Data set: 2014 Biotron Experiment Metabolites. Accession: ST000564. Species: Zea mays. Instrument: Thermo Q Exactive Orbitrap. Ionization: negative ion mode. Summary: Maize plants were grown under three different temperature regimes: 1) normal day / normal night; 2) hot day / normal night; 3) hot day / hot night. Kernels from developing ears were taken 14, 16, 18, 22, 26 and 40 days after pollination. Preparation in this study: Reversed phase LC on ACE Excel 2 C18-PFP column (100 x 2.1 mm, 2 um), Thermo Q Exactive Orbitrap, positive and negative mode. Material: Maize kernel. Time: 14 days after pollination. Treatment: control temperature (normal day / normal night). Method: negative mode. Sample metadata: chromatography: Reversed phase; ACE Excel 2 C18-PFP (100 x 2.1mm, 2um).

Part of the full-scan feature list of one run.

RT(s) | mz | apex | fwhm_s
544 | 164.927 | 2.6e5 | 197
544 | 304.914 | 1.4e5 | 190
544 | 113.017 | 5.0e4 | 16
545 | 254.926 | 1.3e5 | 266
546 | 112.972 | 8.8e4 | 18
546 | 90.994 | 5.2e4 | 7
546 | 96.960 | 2.0e5 | 4
546 | 112.954 | 5.2e4 | 7
547 | 146.961 | 1.9e5 | 6
547 | 297.134 | 5.1e4 | 5
547 | 232.944 | 2.0e5 | 270
547 | 232.914 | 9.9e4 | 178
548 | 311.934 | 4.5e4 | 167
548 | 394.891 | 9.3e4 | 176
548 | 340.212 | 7.9e4 | 5
549 | 372.902 | 7.5e4 | 144
549 | 140.986 | 5.8e4 | 6
549 | 736.210 | 1.9e5 | 6
549 | 179.075 | 5.7e4 | 6
549 | 149.024 | 5.2e4 | 17
549 | 113.018 | 4.7e4 | 7
550 | 361.222 | 1.1e5 | 6
551 | 146.961 | 1.7e5 | 5
551 | 279.124 | 2.0e5 | 5
551 | 140.986 | 5.9e4 | 2
552 | 101.024 | 1.2e5 | 31
552 | 347.111 | 5.8e4 | 5
552 | 96.960 | 2.0e5 | 2
553 | 146.939 | 4.8e5 | 248
553 | 419.191 | 3.0e5 | 5
553 | 441.175 | 2.2e5 | 4
553 | 92.007 | 2.2e5 | 4
553 | 509.162 | 7.0e4 | 4
553 | 289.120 | 5.8e4 | 9
553 | 908.237 | 7.7e4 | 10
555 | 316.896 | 4.5e4 | 99
556 | 129.976 | 1.3e5 | 61
557 | 146.961 | 1.8e5 | 8
557 | 140.986 | 5.5e4 | 2
558 | 291.048 | 6.4e4 | 4
558 | 193.051 | 4.2e4 | 7
559 | 273.171 | 7.8e4 | 4
559 | 112.972 | 7.2e4 | 7
559 | 129.019 | 5.3e4 | 7
560 | 277.066 | 2.7e5 | 5
560 | 591.171 | 1.3e5 | 4
560 | 271.050 | 8.7e4 | 5
560 | 204.066 | 8.6e4 | 4
560 | 541.147 | 7.9e4 | 7
560 | 345.054 | 9.6e4 | 5
560 | 339.036 | 5.7e4 | 5
560 | 243.123 | 5.4e4 | 7
561 | 349.187 | 7.7e4 | 4
561 | 146.961 | 1.7e5 | 5
562 | 313.130 | 9.0e4 | 6
562 | 341.160 | 4.5e4 | 4
564 | 615.191 | 5.4e4 | 4
564 | 359.135 | 1.9e5 | 6
564 | 233.082 | 6.9e4 | 5
565 | 145.087 | 2.5e5 | 10
565 | 213.074 | 8.4e4 | 10
566 | 89.024 | 2.5e5 | 27
566 | 140.986 | 6.6e4 | 16
566 | 112.954 | 4.9e4 | 5
566 | 229.144 | 4.4e4 | 5
567 | 300.902 | 6.8e4 | 175
567 | 244.985 | 4.1e5 | 17
567 | 113.017 | 5.1e4 | 8
567 | 180.989 | 1.2e5 | 16
567 | 571.158 | 1.0e5 | 4
568 | 154.996 | 6.2e4 | 71
569 | 643.187 | 1.9e5 | 5
569 | 146.961 | 1.7e5 | 8
570 | 629.163 | 5.0e4 | 6
570 | 129.019 | 4.8e4 | 10
571 | 574.157 | 1.3e5 | 5
571 | 93.007 | 9.3e4 | 9
572 | 96.960 | 2.1e5 | 20
573 | 92.007 | 2.2e5 | 37
573 | 243.947 | 7.7e4 | 242
574 | 96.960 | 2.0e5 | 7
574 | 214.144 | 1.5e5 | 4
574 | 395.211 | 9.5e4 | 5
575 | 89.024 | 2.3e5 | 1
575 | 101.024 | 1.1e5 | 2
575 | 75.008 | 1.3e5 | 17
575 | 615.126 | 6.3e4 | 5
575 | 609.108 | 5.4e4 | 4
575 | 443.101 | 4.9e4 | 3
576 | 547.138 | 1.9e5 | 4
576 | 379.152 | 1.9e5 | 4
576 | 687.360 | 1.2e5 | 3
576 | 709.343 | 9.5e4 | 2
576 | 541.120 | 9.1e4 | 4
576 | 469.122 | 4.9e4 | 4
576 | 463.136 | 4.9e4 | 4
576 | 473.134 | 1.3e5 | 4
576 | 401.134 | 1.0e5 | 4
576 | 227.093 | 9.4e4 | 5
576 | 441.153 | 9.0e4 | 3
578 | 75.008 | 1.2e5 | 2
579 | 574.157 | 1.8e5 | 4
580 | 129.019 | 4.3e4 | 5
580 | 199.097 | 9.4e4 | 7
580 | 753.224 | 4.5e4 | 5
581 | 75.008 | 1.2e5 | 4
581 | 112.955 | 5.2e4 | 4
581 | 243.123 | 4.5e4 | 5
581 | 112.972 | 7.0e4 | 4
581 | 90.994 | 4.3e4 | 19
582 | 96.960 | 2.1e5 | 4
582 | 227.129 | 5.6e4 | 5
583 | 112.953 | 5.4e4 | 21
584 | 146.961 | 1.9e5 | 36
584 | 140.986 | 6.5e4 | 13
584 | 113.016 | 4.9e4 | 8
584 | 90.994 | 4.5e4 | 6
587 | 129.019 | 4.8e4 | 4
587 | 93.007 | 9.6e4 | 11
587 | 159.103 | 4.8e4 | 5
588 | 237.113 | 8.7e4 | 5
589 | 303.135 | 8.9e4 | 5
589 | 393.212 | 6.9e4 | 3
590 | 113.017 | 5.7e4 | 11
590 | 189.113 | 1.6e5 | 15
590 | 144.045 | 7.0e4 | 8
591 | 171.103 | 1.6e5 | 16
591 | 142.996 | 5.2e4 | 110
591 | 455.072 | 4.8e4 | 5
591 | 112.972 | 8.3e4 | 22
591 | 90.994 | 4.6e4 | 11
591 | 101.024 | 1.3e5 | 18
592 | 140.986 | 6.5e4 | 7
593 | 96.960 | 2.1e5 | 13
593 | 75.008 | 1.2e5 | 12
594 | 510.231 | 4.5e4 | 4
594 | 442.244 | 1.9e5 | 4
594 | 514.893 | 4.8e4 | 170
594 | 101.024 | 1.3e5 | 7
594 | 170.944 | 1.0e5 | 84
596 | 697.418 | 1.4e5 | 5
596 | 474.216 | 6.6e4 | 3
597 | 310.031 | 4.4e4 | 5
597 | 129.019 | 5.0e4 | 12
598 | 201.113 | 4.2e5 | 4
598 | 223.095 | 1.1e5 | 4
599 | 375.202 | 7.1e4 | 4
600 | 96.960 | 2.1e5 | 6
600 | 75.008 | 1.2e5 | 9
600 | 405.107 | 1.7e5 | 5
601 | 337.119 | 4.3e5 | 4
601 | 383.125 | 2.1e5 | 4
601 | 113.017 | 5.3e4 | 6
601 | 473.094 | 4.9e4 | 4
601 | 164.947 | 1.0e5 | 291
601 | 362.070 | 6.7e4 | 5
602 | 183.992 | 4.4e4 | 32
602 | 193.051 | 7.2e4 | 6
602 | 228.994 | 3.5e5 | 37
603 | 129.019 | 5.3e4 | 4
604 | 241.108 | 4.7e4 | 5
605 | 137.024 | 4.2e5 | 8
605 | 205.012 | 9.7e4 | 7
608 | 129.019 | 5.1e4 | 7
608 | 386.254 | 5.7e4 | 4
608 | 446.905 | 9.7e4 | 190
609 | 228.160 | 2.3e5 | 4
609 | 140.986 | 7.2e4 | 13
609 | 113.018 | 5.4e4 | 12
610 | 96.960 | 2.2e5 | 3
610 | 146.961 | 1.7e5 | 5
611 | 91.013 | 5.2e4 | 26
612 | 112.954 | 5.4e4 | 18
613 | 96.960 | 1.9e5 | 3
613 | 347.109 | 1.6e5 | 4
613 | 279.121 | 4.9e4 | 5
613 | 211.134 | 8.7e4 | 4
614 | 449.276 | 4.8e4 | 7
614 | 129.019 | 4.6e4 | 5
615 | 96.960 | 2.0e5 | 3
615 | 146.961 | 1.6e5 | 2
616 | 592.235 | 2.9e5 | 4
616 | 586.218 | 6.2e4 | 4
616 | 660.224 | 9.0e4 | 4
617 | 514.218 | 5.1e4 | 5
617 | 239.092 | 9.5e4 | 7
617 | 155.071 | 5.0e4 | 8
617 | 112.954 | 5.5e4 | 1
618 | 75.008 | 1.2e5 | 14
619 | 96.960 | 2.0e5 | 4
621 | 181.087 | 5.8e4 | 5
622 | 101.024 | 1.4e5 | 30
622 | 159.103 | 1.7e5 | 8
622 | 129.019 | 5.3e4 | 15
622 | 90.994 | 4.9e4 | 24
623 | 227.090 | 5.2e4 | 7
623 | 213.113 | 4.7e4 | 6
623 | 264.012 | 4.3e4 | 7
623 | 193.087 | 5.3e4 | 5
624 | 146.961 | 1.6e5 | 10
624 | 75.008 | 1.2e5 | 6
624 | 197.028 | 9.9e4 | 10
625 | 607.155 | 1.6e5 | 5
625 | 493.162 | 8.3e4 | 6
626 | 146.961 | 1.4e5 | 1
627 | 84.990 | 7.6e4 | 261
628 | 146.961 | 1.6e5 | 11
628 | 75.008 | 1.0e5 | 1
629 | 138.020 | 1.0e5 | 23
629 | 75.008 | 1.2e5 | 1
630 | 146.923 | 4.4e4 | 210
631 | 695.401 | 2.0e5 | 4
631 | 763.390 | 5.0e4 | 3
631 | 141.019 | 4.6e4 | 194
632 | 75.008 | 1.2e5 | 7
632 | 211.097 | 4.7e4 | 5
632 | 96.960 | 2.1e5 | 10
633 | 154.996 | 7.2e4 | 162
633 | 215.128 | 4.3e5 | 4
633 | 237.110 | 1.2e5 | 4
633 | 113.017 | 5.7e4 | 23
633 | 112.972 | 8.9e4 | 25
633 | 91.013 | 5.4e4 | 53
634 | 96.960 | 2.0e5 | 2
634 | 181.976 | 9.0e4 | 288
635 | 140.986 | 8.7e4 | 31
635 | 129.019 | 5.1e4 | 9
635 | 92.007 | 2.2e5 | 23
636 | 493.162 | 6.7e4 | 5
637 | 301.072 | 5.2e4 | 5
638 | 96.960 | 2.0e5 | 3
638 | 607.154 | 4.4e4 | 6
638 | 180.079 | 5.5e4 | 5
638 | 397.219 | 1.5e5 | 6
638 | 168.030 | 4.4e4 | 8
639 | 75.008 | 1.0e5 | 2
639 | 465.207 | 4.8e4 | 6
639 | 173.118 | 8.3e4 | 5
640 | 333.022 | 2.1e5 | 4
641 | 378.151 | 4.7e4 | 4
641 | 310.163 | 1.7e5 | 4
641 | 112.999 | 3.4e5 | 7
642 | 91.001 | 6.9e4 | 25
642 | 449.276 | 1.1e5 | 5
642 | 225.113 | 4.5e4 | 5
642 | 101.024 | 1.6e5 | 17
644 | 146.961 | 1.7e5 | 11
644 | 225.150 | 1.2e5 | 4
645 | 93.007 | 1.0e5 | 115
645 | 169.087 | 5.2e4 | 5
645 | 267.087 | 8.8e4 | 6
645 | 598.279 | 5.3e4 | 6
646 | 249.964 | 9.4e4 | 379
647 | 96.960 | 2.1e5 | 7
647 | 129.019 | 5.4e4 | 8
648 | 112.953 | 5.2e4 | 3
649 | 101.024 | 1.3e5 | 2
650 | 170.944 | 1.1e5 | 49
650 | 197.963 | 5.1e4 | 170
650 | 129.019 | 5.3e4 | 9
651 | 227.128 | 1.3e5 | 5
652 | 192.929 | 5.3e4 | 271
653 | 140.986 | 9.4e4 | 19
653 | 90.994 | 4.2e4 | 15
654 | 535.364 | 6.8e4 | 4
654 | 112.982 | 1.5e5 | 114
654 | 392.205 | 4.6e5 | 4
654 | 101.024 | 1.5e5 | 8
654 | 460.193 | 1.4e5 | 4
655 | 92.007 | 2.2e5 | 16
655 | 96.960 | 2.0e5 | 4
655 | 165.979 | 1.0e5 | 6
656 | 100.004 | 6.9e4 | 170
657 | 420.906 | 4.4e4 | 139
658 | 600.297 | 7.0e4 | 4
658 | 280.983 | 2.6e5 | 7
658 | 198.078 | 1.4e5 | 4
659 | 112.999 | 3.9e5 | 123
659 | 394.226 | 5.6e4 | 5
659 | 129.019 | 5.1e4 | 4
660 | 345.982 | 4.9e4 | 6
661 | 96.960 | 2.0e5 | 3
662 | 309.171 | 5.4e4 | 4
662 | 154.990 | 4.4e4 | 5
662 | 112.953 | 6.3e4 | 60
663 | 409.019 | 6.8e4 | 5
663 | 146.961 | 1.6e5 | 24
663 | 96.960 | 2.0e5 | 3
664 | 202.051 | 6.7e4 | 5
664 | 98.955 | 5.5e4 | 127
664 | 600.297 | 7.7e4 | 4
665 | 207.103 | 4.6e4 | 5
666 | 251.126 | 8.1e4 | 4
666 | 254.917 | 4.5e4 | 190
666 | 229.144 | 3.3e5 | 4
666 | 140.986 | 9.9e4 | 11
666 | 360.135 | 5.3e4 | 4
666 | 112.972 | 8.5e4 | 27
666 | 90.994 | 4.6e4 | 12
667 | 92.007 | 2.1e5 | 32
667 | 170.944 | 1.1e5 | 139
668 | 186.929 | 6.1e4 | 284
668 | 83.036 | 4.3e4 | 99
668 | 374.906 | 5.7e4 | 154
668 | 129.019 | 5.1e4 | 6
669 | 96.960 | 2.0e5 | 6
669 | 394.227 | 7.6e4 | 4
670 | 112.973 | 9.1e4 | 1
670 | 683.438 | 5.6e4 | 4
670 | 465.207 | 5.1e4 | 6
671 | 397.220 | 1.7e5 | 6
671 | 194.095 | 6.8e4 | 4
671 | 449.276 | 8.8e4 | 6
673 | 240.929 | 5.7e4 | 272
673 | 173.118 | 1.3e5 | 8
674 | 247.059 | 3.6e5 | 5
674 | 315.046 | 6.0e4 | 5
674 | 180.079 | 3.2e5 | 6
674 | 96.960 | 2.1e5 | 12
674 | 181.087 | 8.8e4 | 6
675 | 301.202 | 4.3e4 | 5
675 | 327.217 | 2.2e5 | 11
675 | 395.205 | 4.4e4 | 12
677 | 112.973 | 9.8e4 | 3
677 | 90.994 | 5.3e4 | 13
678 | 819.234 | 1.6e5 | 5
678 | 146.961 | 1.4e5 | 8
679 | 169.087 | 2.8e5 | 5
679 | 101.024 | 1.6e5 | 33
679 | 237.074 | 6.4e4 | 5
679 | 75.008 | 9.9e4 | 6
680 | 112.954 | 5.3e4 | 17
680 | 306.919 | 1.1e5 | 274
681 | 140.986 | 1.0e5 | 12
683 | 146.961 | 1.3e5 | 3
684 | 113.017 | 5.7e4 | 7
685 | 199.097 | 6.4e4 | 6
685 | 96.960 | 2.0e5 | 5
685 | 188.951 | 2.7e5 | 6
685 | 187.134 | 8.5e4 | 5
686 | 256.939 | 1.2e5 | 6
686 | 146.961 | 1.3e5 | 3
687 | 258.153 | 6.9e4 | 5
689 | 75.008 | 1.1e5 | 33
689 | 90.994 | 4.5e4 | 7
690 | 259.191 | 6.4e4 | 4
691 | 96.960 | 2.1e5 | 4
691 | 289.069 | 4.6e4 | 5
692 | 221.082 | 1.6e5 | 9
692 | 395.211 | 7.0e4 | 5
692 | 681.422 | 5.6e4 | 5
692 | 447.134 | 6.1e4 | 5
693 | 96.960 | 1.9e5 | 4
693 | 285.207 | 7.8e4 | 10
693 | 315.182 | 1.3e5 | 5
693 | 582.341 | 4.3e4 | 4
694 | 104.954 | 2.2e5 | 301
694 | 146.961 | 1.3e5 | 64
697 | 112.972 | 9.5e4 | 4
697 | 90.994 | 5.1e4 | 4
697 | 243.160 | 4.8e5 | 4
698 | 265.142 | 1.2e5 | 4
698 | 91.013 | 4.8e4 | 16
699 | 394.975 | 4.2e5 | 9
699 | 387.286 | 1.6e5 | 5
699 | 171.103 | 5.6e4 | 9
699 | 179.071 | 2.7e5 | 7
699 | 96.960 | 1.9e5 | 8
699 | 330.979 | 1.1e5 | 10
699 | 247.059 | 9.0e4 | 6
700 | 114.990 | 1.8e5 | 519
701 | 395.211 | 8.4e4 | 5
701 | 119.035 | 5.2e4 | 161
701 | 117.929 | 4.8e4 | 385
702 | 113.017 | 5.6e4 | 6
703 | 270.207 | 4.5e4 | 4
704 | 140.986 | 9.9e4 | 3
704 | 207.102 | 1.4e5 | 6
705 | 251.092 | 1.3e5 | 5
705 | 101.024 | 1.9e5 | 30
705 | 485.019 | 1.6e5 | 6
705 | 140.986 | 1.2e5 | 10
706 | 253.144 | 1.2e5 | 5
706 | 883.228 | 7.4e4 | 4
706 | 861.246 | 4.9e5 | 4
706 | 397.220 | 1.3e5 | 6
707 | 465.207 | 4.9e4 | 5
707 | 129.019 | 5.3e4 | 38
709 | 93.007 | 9.6e4 | 13
710 | 331.249 | 7.5e4 | 12
710 | 671.393 | 4.5e4 | 4
710 | 749.409 | 1.6e5 | 4
711 | 146.939 | 2.7e5 | 82
711 | 205.087 | 4.6e4 | 7
712 | 132.868 | 1.6e5 | 41
712 | 535.364 | 4.7e4 | 4
713 | 96.960 | 2.0e5 | 8
713 | 311.186 | 8.5e4 | 5
714 | 193.087 | 6.4e4 | 5
714 | 238.932 | 1.6e5 | 285
